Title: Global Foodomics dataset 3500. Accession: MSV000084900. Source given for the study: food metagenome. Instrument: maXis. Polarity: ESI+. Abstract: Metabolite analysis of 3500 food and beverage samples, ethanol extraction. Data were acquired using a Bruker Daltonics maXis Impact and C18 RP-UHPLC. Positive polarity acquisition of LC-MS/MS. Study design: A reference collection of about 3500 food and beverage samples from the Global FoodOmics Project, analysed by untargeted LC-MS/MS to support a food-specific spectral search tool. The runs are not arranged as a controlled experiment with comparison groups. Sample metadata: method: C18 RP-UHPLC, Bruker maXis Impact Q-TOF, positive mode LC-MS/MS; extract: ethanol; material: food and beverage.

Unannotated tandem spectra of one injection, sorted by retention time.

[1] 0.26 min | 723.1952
{"data": [[381.079,1.000],[382.083,0.154],[383.079,0.104]]}

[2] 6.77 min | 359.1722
{"data": [[98.977,0.198],[131.001,0.642],[149.012,1.000],[156.036,0.917],[167.024,0.425],[177.008,0.264],[191.023,0.267],[203.022,0.191],[228.058,0.193],[278.144,0.260],[293.054,0.473],[311.062,0.615],[337.204,0.405],[359.170,0.299]]}

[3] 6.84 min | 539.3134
{"data": [[86.096,0.061],[104.107,0.638],[146.980,0.164],[184.073,0.097],[337.205,0.138],[337.274,0.193],[473.198,0.168],[483.248,1.000],[484.253,0.216],[502.263,0.065],[502.328,0.183],[503.334,0.067],[510.275,0.053],[539.312,0.122]]}

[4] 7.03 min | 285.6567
{"data": [[104.109,0.413],[118.922,0.208],[131.001,0.262],[136.930,0.350],[139.032,0.286],[149.010,0.365],[154.943,0.219],[180.957,0.266],[184.073,1.000],[190.962,0.219],[198.967,0.340],[216.980,0.475],[228.977,0.203],[258.038,0.189]]}

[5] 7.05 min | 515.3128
{"data": [[86.096,0.044],[104.108,0.509],[146.982,0.161],[184.070,0.094],[313.272,0.259],[419.249,0.044],[449.191,0.036],[459.249,1.000],[460.250,0.110],[478.257,0.055],[478.334,0.141],[479.333,0.047],[485.765,0.050],[515.311,0.098]]}

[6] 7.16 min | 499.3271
{"data": [[104.108,0.102],[124.998,0.128],[184.073,1.000],[185.074,0.056],[236.156,0.054],[313.271,0.115],[314.276,0.079],[337.272,0.057],[459.239,0.072],[496.340,0.156],[497.339,0.050]]}

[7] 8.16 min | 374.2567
{"data": [[81.070,0.047],[95.086,0.068],[109.101,0.051],[131.002,0.191],[149.013,0.269],[167.022,0.150],[197.119,0.074],[206.125,0.113],[263.237,0.094],[319.193,0.178],[337.206,1.000],[338.207,0.181],[339.207,0.046],[355.216,0.134]]}

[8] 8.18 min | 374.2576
{"data": [[81.071,0.064],[95.086,0.088],[109.100,0.046],[131.001,0.263],[149.010,0.243],[167.023,0.134],[197.119,0.079],[206.123,0.054],[263.235,0.067],[319.195,0.291],[337.205,1.000],[338.209,0.222],[355.216,0.215],[374.257,0.058]]}

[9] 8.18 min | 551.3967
{"data": [[131.002,0.085],[149.012,0.190],[167.023,0.139],[197.120,0.276],[206.126,0.413],[243.143,0.148],[319.194,0.164],[337.203,0.807],[337.277,0.087],[338.209,0.119],[355.214,0.118],[374.258,1.000],[374.757,0.565],[375.261,0.143]]}

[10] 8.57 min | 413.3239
{"data": [[163.013,0.084],[339.221,0.109],[359.245,0.054],[413.323,1.000]]}

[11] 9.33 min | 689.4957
{"data": [[337.234,0.068],[393.270,0.036],[686.474,0.041],[687.482,0.262],[689.497,1.000]]}

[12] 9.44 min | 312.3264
{"data": [[88.074,0.113],[312.326,1.000]]}

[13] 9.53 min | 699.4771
{"data": [[95.088,0.068],[135.116,0.052],[155.012,0.062],[245.229,0.076],[263.234,0.090],[337.273,0.182],[599.503,0.722],[600.508,0.435],[601.509,0.092],[602.522,0.090],[603.536,0.161],[604.539,0.079],[605.547,0.059],[699.479,1.000]]}

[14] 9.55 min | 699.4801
{"data": [[95.085,0.048],[113.093,0.037],[123.118,0.042],[263.237,0.125],[265.252,0.036],[337.275,0.142],[599.503,0.504],[600.508,0.270],[601.525,0.109],[603.535,0.129],[604.532,0.054],[605.546,0.053],[697.474,0.050],[699.476,1.000]]}

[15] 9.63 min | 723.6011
{"data": [[109.101,0.022],[551.503,0.020],[579.515,0.023],[600.510,0.019],[603.535,0.018],[622.485,0.021],[626.515,0.017],[723.601,1.000]]}

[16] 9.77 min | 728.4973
{"data": [[184.072,0.070],[337.104,0.159],[338.107,0.048],[728.498,1.000]]}

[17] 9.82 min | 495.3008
{"data": [[494.565,0.187],[495.231,0.061],[495.300,1.000],[495.562,0.066]]}

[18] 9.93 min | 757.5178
{"data": [[184.073,1.000],[185.075,0.037],[306.279,0.130],[307.286,0.031],[337.276,0.041],[433.241,0.022],[505.333,0.027],[575.501,0.067],[577.521,0.045],[737.508,0.022],[755.455,0.067],[757.517,0.847]]}

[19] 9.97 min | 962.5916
{"data": [[337.274,0.027],[599.499,0.021],[681.349,0.073],[682.358,0.025],[683.364,0.049],[740.391,0.013],[799.534,0.018],[901.727,0.029],[902.718,0.023],[962.591,1.000]]}

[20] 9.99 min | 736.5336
{"data": [[117.090,0.043],[120.968,0.037],[164.011,0.043],[175.135,0.035],[184.072,0.173],[306.276,0.118],[308.297,0.172],[309.301,0.037],[597.492,0.074],[599.500,0.117],[601.513,0.049],[734.538,0.036],[736.532,1.000]]}

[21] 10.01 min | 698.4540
{"data": [[95.085,0.083],[155.012,0.111],[245.226,0.075],[262.252,0.443],[263.238,0.189],[337.272,0.206],[597.488,0.107],[599.505,1.000],[600.506,0.334],[601.518,0.233],[602.518,0.076],[603.533,0.178],[675.948,0.075],[698.450,0.984]]}

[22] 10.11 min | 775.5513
{"data": [[117.091,0.159],[175.134,0.116],[184.072,0.310],[195.003,0.536],[233.173,0.113],[389.251,0.179],[505.339,0.156],[563.374,0.088],[579.537,0.106],[605.554,0.128],[633.582,1.000],[634.587,0.476],[635.588,0.109],[773.529,0.175]]}

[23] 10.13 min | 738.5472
{"data": [[184.073,0.016],[263.235,0.009],[304.261,0.023],[306.280,0.028],[307.286,0.010],[308.292,0.022],[597.493,0.055],[598.493,0.037],[599.501,0.026],[601.522,0.068],[602.520,0.016],[735.452,0.018],[736.462,0.010],[738.550,1.000]]}

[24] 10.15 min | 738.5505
{"data": [[147.116,0.012],[184.075,0.027],[304.263,0.075],[306.279,0.040],[308.291,0.036],[597.490,0.070],[598.490,0.037],[599.503,0.051],[601.522,0.118],[602.521,0.039],[735.457,0.038],[738.549,1.000]]}

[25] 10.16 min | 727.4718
{"data": [[184.074,0.044],[320.261,0.095],[337.276,0.030],[417.246,0.037],[589.517,0.162],[590.526,0.060],[704.472,0.044],[704.965,0.048],[727.472,1.000]]}

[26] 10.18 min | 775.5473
{"data": [[184.073,0.273],[195.001,0.621],[265.256,0.083],[335.257,0.088],[389.251,0.117],[505.330,0.093],[563.380,0.089],[579.528,0.088],[605.548,0.145],[621.414,0.080],[633.582,1.000],[634.584,0.498],[635.592,0.118],[773.542,0.167]]}

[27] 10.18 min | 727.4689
{"data": [[87.046,0.081],[184.070,0.081],[320.260,0.169],[589.521,0.485],[590.524,0.135],[704.481,0.053],[704.973,0.128],[727.474,1.000]]}

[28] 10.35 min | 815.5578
{"data": [[184.073,0.996],[185.076,0.061],[447.291,0.036],[505.328,0.025],[687.627,0.022],[813.517,0.043],[815.558,1.000]]}

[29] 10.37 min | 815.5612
{"data": [[184.074,1.000],[185.073,0.029],[186.080,0.024],[813.507,0.025],[815.557,0.683]]}

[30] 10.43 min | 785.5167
{"data": [[184.073,1.000],[185.076,0.051],[785.515,0.223]]}
